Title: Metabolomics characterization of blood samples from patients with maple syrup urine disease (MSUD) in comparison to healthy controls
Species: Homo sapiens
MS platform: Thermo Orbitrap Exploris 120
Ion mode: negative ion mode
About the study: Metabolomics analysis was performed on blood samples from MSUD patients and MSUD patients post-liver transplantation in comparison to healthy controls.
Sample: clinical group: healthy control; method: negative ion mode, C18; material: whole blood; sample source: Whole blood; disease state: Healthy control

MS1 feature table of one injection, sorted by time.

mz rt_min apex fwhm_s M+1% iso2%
157.901 0.66 6.7e4 1 - -
334.948 0.66 6.1e4 3 - -
215.092 0.66 5.3e4 1 - -
278.981 0.67 2.2e5 1 - -
147.019 0.67 8.9e4 14 - -
177.023 0.67 7.7e4 1 - -
109.016 0.67 6.2e4 16 - -
262.986 0.67 5.9e4 1 - -
281.971 0.67 1.2e5 2 - -
190.054 0.68 3.5e5 2 6 -
239.033 0.68 5.5e4 3 - -
159.939 0.68 4.7e5 2 - -
307.047 0.68 2.2e5 2 10 -
161.936 0.68 1.9e5 13 17 -
418.129 0.68 7.0e4 2 - -
359.125 0.68 6.1e4 2 - -
136.892 0.69 5.5e5 4 - -
164.072 0.69 5.3e5 2 10 -
135.895 0.69 1.9e5 5 - -
306.049 0.69 1.3e5 3 - -
132.900 0.69 8.4e4 5 - -
142.925 0.69 7.3e4 15 - -
289.980 0.69 6.8e4 1 - -
137.892 0.69 6.8e4 5 - -
293.032 0.69 6.7e4 3 - -
237.916 0.69 6.4e4 7 - -
127.001 0.69 3.4e5 2 - -
238.913 0.69 2.6e5 9 - -
160.038 0.69 2.0e5 1 - -
308.045 0.69 5.6e4 2 - -
194.906 0.70 1.3e5 10 - -
93.021 0.70 2.1e5 3 - -
118.927 0.70 1.1e5 3 - -
117.929 0.71 4.5e5 3 - -
114.934 0.71 2.2e5 3 - -
160.038 0.71 2.1e5 2 - -
120.032 0.72 3.8e5 1 - -
176.950 0.72 1.2e5 7 - -
143.916 0.73 6.2e4 11 - -
159.939 0.74 4.2e5 5 - -
136.892 0.74 2.9e5 5 - -
156.991 0.74 4.2e5 8 - -
214.859 0.74 1.1e5 12 - -
177.968 0.75 8.3e5 2 - -
130.087 0.75 7.1e5 3 - -
93.021 0.75 2.0e5 2 - -
217.854 0.75 2.0e5 26 - -
160.939 0.75 6.5e4 6 - -
120.032 0.76 4.0e5 4 - -
118.927 0.76 1.3e5 2 - -
164.072 0.76 3.9e5 12 - -
89.024 0.77 6.5e5 1 - -
174.955 0.77 2.9e5 11 - -
187.010 0.77 1.7e5 3 - -
160.038 0.78 2.0e5 2 - -
176.950 0.78 1.1e5 1 - -
141.017 0.78 7.8e5 1 - -
89.024 0.80 6.0e5 2 - -
127.001 0.80 1.9e5 2 6 -
93.021 0.80 2.1e5 3 - -
176.950 0.80 1.0e5 2 - -
120.032 0.81 3.6e5 2 - -
176.970 0.81 1.4e5 16 - -
235.966 0.81 6.3e4 7 - -
130.087 0.82 4.2e5 6 - -
100.934 0.82 2.9e5 5 - -
127.001 0.82 2.4e5 7 5 -
117.929 0.83 4.1e5 5 - -
93.021 0.83 2.3e5 4 - -
160.038 0.83 2.1e5 3 - -
166.994 0.83 1.3e5 7 - -
114.934 0.83 1.9e5 2 - -
141.017 0.84 7.8e5 4 - -
176.950 0.85 1.1e5 3 - -
78.919 0.85 6.9e5 7 - -
89.024 0.85 5.2e5 2 - -
120.032 0.85 3.7e5 5 - -
191.984 0.87 8.4e4 18 - -
121.030 0.87 6.7e4 3 - -
176.950 0.88 1.1e5 3 - -
118.016 0.88 6.8e4 2 - -
89.024 0.89 4.9e5 3 - -
160.038 0.89 2.0e5 6 - -
126.965 0.90 8.2e5 2 - -
112.015 0.91 7.7e4 27 - -
120.032 0.91 3.7e5 2 - -
180.067 0.91 3.0e5 2 - -
93.021 0.91 2.2e5 2 - -
126.965 0.92 8.3e5 1 - -
134.895 0.92 4.2e5 6 - -
118.927 0.92 1.0e5 27 - -
89.024 0.92 5.1e5 3 - -
100.934 0.92 3.1e5 3 - -
156.991 0.92 1.8e5 4 - -
144.923 0.92 9.0e4 31 - -
80.917 0.93 7.0e5 2 - -
180.067 0.93 4.5e5 3 9 -
164.072 0.93 2.2e5 2 - -
93.021 0.93 1.9e5 1 - -
117.929 0.94 3.9e5 6 - -
141.017 0.94 6.9e5 2 - -
127.001 0.94 2.0e5 2 - -
114.934 0.94 1.7e5 1 - -
120.032 0.95 4.0e5 4 - -
93.021 0.95 2.2e5 2 - -
176.950 0.95 1.3e5 3 - -
80.917 0.96 7.7e5 3 - -
141.017 0.96 7.0e5 4 - -
127.001 0.96 2.1e5 2 4 -
160.038 0.97 1.9e5 3 - -
100.934 0.98 3.1e5 5 - -
176.950 0.98 1.1e5 3 - -
121.030 0.98 5.6e4 3 - -
238.969 0.99 2.8e5 34 - -
130.087 1.00 6.1e5 9 - -
120.032 1.00 3.7e5 4 - -
66.010 1.00 2.0e5 13 - -
134.895 1.00 3.2e5 3 - -
114.934 1.01 1.6e5 3 - -
135.043 1.01 1.2e5 1 - -
145.965 1.01 5.7e4 2 - -
93.021 1.01 2.1e5 3 - -
235.966 1.01 5.4e4 4 - -
89.024 1.02 4.5e5 2 - -
164.072 1.02 2.4e5 5 - -
80.917 1.03 7.1e5 4 - -
134.895 1.04 2.9e5 4 - -
93.021 1.04 2.2e5 2 5 -
89.024 1.05 4.7e5 3 - -
117.929 1.05 3.7e5 4 - -
127.001 1.05 2.1e5 4 - -
164.072 1.05 2.5e5 6 - -
159.939 1.05 3.0e5 9 - -
100.934 1.06 2.8e5 4 - -
166.994 1.06 1.4e5 4 - -
80.917 1.07 7.2e5 4 - -
78.919 1.07 6.9e5 13 - -
160.038 1.07 2.3e5 5 - -
93.021 1.08 2.2e5 4 - -
134.895 1.09 2.5e5 5 - -
117.929 1.10 3.5e5 2 - -
66.010 1.10 1.8e5 6 - -
127.001 1.10 1.7e5 1 - -
89.024 1.10 4.4e5 2 - -
130.087 1.10 3.0e5 4 - -
89.024 1.12 4.3e5 6 - -
166.994 1.13 1.4e5 2 - -
127.001 1.13 1.9e5 2 - -
117.929 1.14 3.4e5 2 - -
233.867 1.14 1.1e5 52 - -
100.934 1.14 2.6e5 5 - -
141.017 1.15 6.5e5 3 - -
166.994 1.15 1.4e5 4 - -
78.919 1.16 6.9e5 2 - -
176.950 1.16 1.3e5 9 - -
80.917 1.16 7.1e5 3 - -
134.895 1.16 2.3e5 2 - -
118.016 1.16 8.2e4 23 - -
93.021 1.17 2.1e5 3 - -
237.971 1.17 8.8e4 59 - -
78.919 1.17 6.9e5 7 - -
127.001 1.17 2.0e5 3 - -
80.917 1.19 6.9e5 2 - -
93.021 1.19 2.2e5 5 - -
164.072 1.19 2.6e5 4 - -
232.869 1.19 7.8e4 51 - -
141.017 1.19 6.7e5 3 - -
174.955 1.19 3.2e5 38 - -
100.934 1.20 2.3e5 2 - -
160.038 1.20 2.0e5 6 - -
114.934 1.20 1.6e5 3 - -
235.980 1.20 6.2e4 32 - -
235.966 1.21 6.0e4 19 - -
127.001 1.22 2.0e5 3 - -
240.968 1.22 8.4e4 60 - -
121.030 1.22 6.3e4 10 - -
120.032 1.23 3.7e5 6 - -
75.009 1.23 1.1e5 22 - -
100.934 1.24 2.5e5 3 - -
201.026 1.24 1.8e5 2 - -
134.895 1.25 1.5e5 2 - -
135.043 1.25 1.1e5 2 - -
160.038 1.26 2.0e5 5 - -
89.024 1.27 4.2e5 4 - -
93.021 1.27 2.2e5 1 - -
78.919 1.28 6.7e5 1 - -
118.927 1.28 9.0e4 23 - -
141.017 1.28 6.5e5 2 - -
312.823 1.28 7.6e4 48 - -
93.021 1.29 2.0e5 2 - -
237.978 1.29 8.7e4 59 - -
164.072 1.29 2.5e5 3 - -
412.933 1.29 1.0e5 54 - -
120.032 1.30 3.6e5 4 - -
118.016 1.30 8.1e4 3 - -
161.046 1.32 1.1e5 4 - -
117.929 1.32 3.6e5 5 - -
235.978 1.32 3.3e5 58 - -
144.923 1.32 8.3e4 7 - -
100.934 1.33 2.5e5 5 - -
